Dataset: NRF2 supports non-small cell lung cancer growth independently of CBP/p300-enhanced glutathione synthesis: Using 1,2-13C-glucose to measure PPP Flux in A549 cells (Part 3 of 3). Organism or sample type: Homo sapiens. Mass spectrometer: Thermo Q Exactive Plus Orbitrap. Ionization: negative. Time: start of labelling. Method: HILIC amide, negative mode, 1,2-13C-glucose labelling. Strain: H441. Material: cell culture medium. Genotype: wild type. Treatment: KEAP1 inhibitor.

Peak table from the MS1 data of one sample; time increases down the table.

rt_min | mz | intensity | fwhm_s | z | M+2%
7.51 | 116.923 | 8.6e4 | 3 | - | -
7.51 | 96.968 | 7.6e5 | 4 | - | -
7.52 | 145.086 | 7.6e4 | 20 | - | -
7.53 | 116.923 | 8.5e4 | 4 | - | -
7.53 | 125.899 | 1.5e5 | 2 | - | -
7.54 | 96.968 | 7.7e5 | 3 | - | -
7.54 | 155.064 | 1.2e5 | 3 | - | -
7.55 | 116.969 | 9.4e4 | 3 | - | -
7.55 | 173.031 | 7.6e4 | 3 | - | -
7.56 | 116.933 | 4.0e5 | 3 | - | -
7.56 | 60.018 | 1.9e5 | 1 | - | -
7.56 | 154.940 | 1.2e5 | 2 | - | -
7.56 | 172.885 | 7.4e4 | 3 | - | -
7.56 | 60.001 | 1.4e5 | 3 | - | -
7.56 | 116.887 | 7.9e4 | 4 | - | -
7.57 | 61.019 | 1.4e5 | 5 | - | -
7.58 | 125.899 | 1.9e5 | 5 | - | -
7.58 | 155.063 | 1.1e5 | 4 | - | -
7.59 | 116.933 | 4.4e5 | 2 | - | -
7.59 | 116.968 | 9.9e4 | 4 | - | -
7.59 | 172.949 | 9.1e4 | 4 | - | -
7.59 | 116.924 | 8.5e4 | 3 | - | -
7.59 | 173.030 | 7.4e4 | 4 | - | -
7.60 | 142.019 | 2.7e5 | 6 | - | -
7.61 | 137.939 | 4.4e5 | 18 | - | -
7.61 | 155.005 | 3.0e5 | 1 | - | -
7.61 | 155.009 | 1.3e5 | 4 | - | -
7.61 | 76.969 | 1.2e5 | 4 | - | -
7.63 | 142.019 | 2.4e5 | 3 | - | -
7.63 | 125.899 | 1.6e5 | 1 | - | -
7.63 | 154.938 | 1.2e5 | 7 | - | -
7.63 | 116.886 | 9.5e4 | 8 | - | -
7.64 | 62.003 | 1.8e5 | 2 | - | -
7.64 | 116.923 | 9.8e4 | 7 | - | -
7.64 | 172.950 | 7.8e4 | 6 | - | -
7.64 | 96.968 | 7.9e5 | 9 | - | -
7.64 | 76.969 | 1.2e5 | 2 | - | -
7.64 | 143.034 | 7.5e4 | 6 | - | -
7.65 | 114.935 | 9.5e5 | 33 | - | -
7.65 | 125.899 | 1.9e5 | 2 | - | -
7.65 | 99.924 | 1.3e5 | 5 | - | -
7.66 | 116.933 | 4.1e5 | 4 | - | -
7.66 | 172.884 | 7.9e4 | 7 | - | -
7.67 | 61.971 | 2.5e5 | 7 | - | -
7.68 | 125.899 | 1.8e5 | 3 | - | -
7.69 | 116.923 | 8.6e4 | 4 | - | -
7.69 | 172.950 | 8.3e4 | 4 | - | -
7.70 | 125.899 | 1.9e5 | 3 | - | -
7.70 | 76.969 | 1.2e5 | 2 | - | -
7.70 | 169.876 | 8.4e4 | 3 | - | -
7.71 | 155.064 | 1.2e5 | 3 | - | -
7.71 | 116.933 | 4.5e5 | 2 | - | -
7.71 | 142.019 | 2.3e5 | 4 | - | -
7.72 | 172.965 | 9.4e4 | 42 | - | -
7.72 | 173.031 | 8.2e4 | 11 | - | -
7.72 | 169.876 | 7.9e4 | 2 | - | -
7.73 | 172.949 | 8.7e4 | 10 | - | -
7.73 | 116.923 | 8.9e4 | 5 | - | -
7.74 | 137.026 | 1.1e5 | 8 | - | -
7.74 | 125.899 | 1.7e5 | 1 | - | -
7.75 | 154.940 | 9.6e4 | 3 | - | -
7.75 | 116.887 | 7.7e4 | 4 | - | -
7.75 | 279.000 | 1.0e5 | 5 | - | -
7.76 | 123.901 | 5.7e5 | 26 | - | -
7.76 | 136.990 | 5.7e5 | 39 | - | -
7.76 | 116.933 | 4.5e5 | 4 | - | -
7.76 | 155.063 | 1.3e5 | 7 | - | -
7.76 | 116.968 | 1.0e5 | 11 | - | -
7.76 | 125.899 | 1.9e5 | 2 | - | -
7.77 | 175.000 | 8.4e4 | 9 | - | -
7.77 | 243.033 | 7.2e4 | 5 | - | -
7.79 | 96.968 | 6.9e5 | 3 | - | -
7.80 | 117.927 | 1.3e6 | 3 | - | -
7.82 | 115.039 | 4.7e5 | 7 | - | -
7.82 | 116.933 | 4.6e5 | 2 | - | -
7.82 | 125.899 | 2.1e5 | 4 | - | -
7.84 | 96.968 | 7.2e5 | 11 | - | -
7.84 | 125.899 | 1.8e5 | 2 | - | -
7.84 | 116.923 | 9.9e4 | 3 | - | -
7.85 | 377.062 | 1.2e5 | 4 | - | -
7.87 | 154.938 | 1.2e5 | 8 | - | -
7.87 | 116.886 | 9.6e4 | 7 | - | -
7.87 | 172.949 | 8.5e4 | 5 | - | -
7.90 | 125.899 | 2.0e5 | 3 | - | -
7.90 | 116.969 | 1.0e5 | 3 | - | -
7.91 | 60.031 | 1.5e5 | 3 | - | -
7.91 | 155.063 | 1.2e5 | 4 | - | -
7.91 | 137.026 | 8.3e4 | 2 | - | -
7.91 | 173.031 | 7.8e4 | 3 | - | -
7.92 | 142.019 | 2.7e5 | 13 | - | -
7.93 | 60.001 | 1.5e5 | 2 | - | -
7.93 | 154.939 | 1.3e5 | 4 | - | -
7.93 | 116.887 | 1.1e5 | 2 | - | -
7.93 | 172.885 | 7.9e4 | 4 | - | -
7.94 | 125.899 | 2.4e5 | 2 | - | -
7.96 | 116.923 | 9.6e4 | 4 | - | -
7.97 | 125.899 | 2.2e5 | 2 | - | -
